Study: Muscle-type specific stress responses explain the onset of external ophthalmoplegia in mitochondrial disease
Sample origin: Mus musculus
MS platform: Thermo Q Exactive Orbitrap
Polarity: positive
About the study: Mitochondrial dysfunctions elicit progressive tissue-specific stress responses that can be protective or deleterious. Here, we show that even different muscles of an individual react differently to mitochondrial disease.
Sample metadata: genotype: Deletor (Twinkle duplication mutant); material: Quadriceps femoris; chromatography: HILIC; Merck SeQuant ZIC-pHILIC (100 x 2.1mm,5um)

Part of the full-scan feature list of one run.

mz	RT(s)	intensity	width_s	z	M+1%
507.121	601	1.4e7	8	1	18
215.070	601	5.0e6	10	-	-
632.136	601	3.8e6	7	-	-
465.099	601	2.7e6	6	-	-
90.055	602	6.8e7	8	-	-
126.019	602	8.2e6	6	-	-
132.081	603	3.9e7	10	-	-
257.091	603	5.9e6	9	-	-
638.190	603	3.6e6	7	1	22
132.036	604	1.3e7	20	-	-
513.176	604	1.3e7	8	1	17
132.092	604	7.3e6	12	-	-
87.079	604	3.4e6	21	-	-
90.055	605	7.7e7	5	-	-
132.116	605	9.5e6	13	-	-
644.245	605	5.3e6	8	1	26
132.062	605	3.5e6	22	-	-
775.313	605	3.0e6	7	-	-
263.146	606	3.2e8	12	1	8
519.231	606	1.8e7	10	1	19
264.143	606	6.4e6	10	-	-
650.300	606	5.0e6	7	-	-
388.161	606	3.0e6	10	-	-
132.077	607	5.0e9	8	1	5
525.285	607	1.4e7	7	1	16
133.074	609	5.4e7	17	1	6
132.068	610	8.8e6	16	-	-
132.038	610	8.2e6	8	-	-
426.117	610	4.7e6	12	-	-
432.171	610	4.1e6	7	-	-
72.055	610	3.8e6	15	-	-
132.073	611	4.2e7	8	-	-
114.066	611	1.8e7	16	-	-
133.083	611	9.3e6	17	-	-
132.066	611	6.0e6	12	-	-
132.115	611	5.7e6	8	-	-
301.102	611	2.7e6	8	-	-
170.033	612	4.4e7	10	1	5
132.070	612	1.8e7	15	-	-
278.146	612	3.8e6	6	-	-
207.989	612	2.9e6	7	-	-
439.161	613	3.5e6	6	-	-
201.934	613	2.9e6	9	-	-
90.055	616	3.9e7	12	-	-
222.988	616	6.2e6	9	-	-
110.027	616	3.2e6	8	-	-
147.076	617	2.6e8	10	1	5
130.050	617	1.4e8	10	1	5
185.032	617	2.2e7	9	1	5
346.047	617	1.9e7	9	-	-
308.091	618	9.5e7	10	1	10
133.061	618	1.1e7	6	-	-
158.154	618	9.8e6	5	-	-
84.044	618	8.7e6	8	-	-
384.003	618	2.8e6	8	-	-
133.074	620	1.6e7	7	-	-
94.930	621	4.4e6	12	-	-
257.125	621	3.9e6	9	1	11
88.112	621	3.9e6	15	-	-
83.060	623	3.4e6	32	-	-
106.086	625	3.6e7	13	1	4
146.093	625	5.8e6	9	-	-
148.061	628	1.0e8	9	1	5
184.074	628	6.9e7	10	1	5
265.070	628	2.7e7	17	1	10
227.102	628	4.2e6	12	-	-
90.055	630	2.1e7	7	-	-
114.061	630	3.5e6	10	-	-
102.055	630	3.3e6	10	-	-
110.071	630	3.1e6	7	1	8
227.114	631	6.2e8	12	1	10
271.104	631	2.0e7	9	1	11
228.111	631	9.4e6	10	-	-
209.104	631	3.0e6	14	1	12
158.154	632	4.3e7	16	1	9
210.088	632	2.4e7	13	1	10
104.071	632	2.4e7	12	1	4
156.077	632	1.6e7	12	1	6
453.221	632	8.5e6	9	1	20
198.088	632	8.4e6	12	1	10
181.109	632	7.2e6	13	1	8
216.063	632	4.9e6	9	1	5
164.082	632	2.7e6	12	1	10
87.044	633	3.1e6	6	-	-
227.105	633	3.1e6	10	-	-
90.055	634	1.9e7	9	-	-
86.060	634	2.9e6	10	-	-
245.113	636	4.9e6	9	1	11
106.050	638	1.9e7	5	1	5
176.056	639	4.0e6	7	1	6
76.039	640	1.3e7	3	-	-
170.093	640	8.7e6	42	1	8
134.045	640	5.6e6	5	-	-
118.086	640	4.3e6	55	1	7
83.060	640	3.7e6	6	1	6
60.045	640	2.7e6	9	-	-
147.077	643	5.0e6	21	-	-
76.039	645	3.2e7	9	1	2
134.045	645	1.7e7	9	1	5
381.080	645	2.9e6	9	1	13
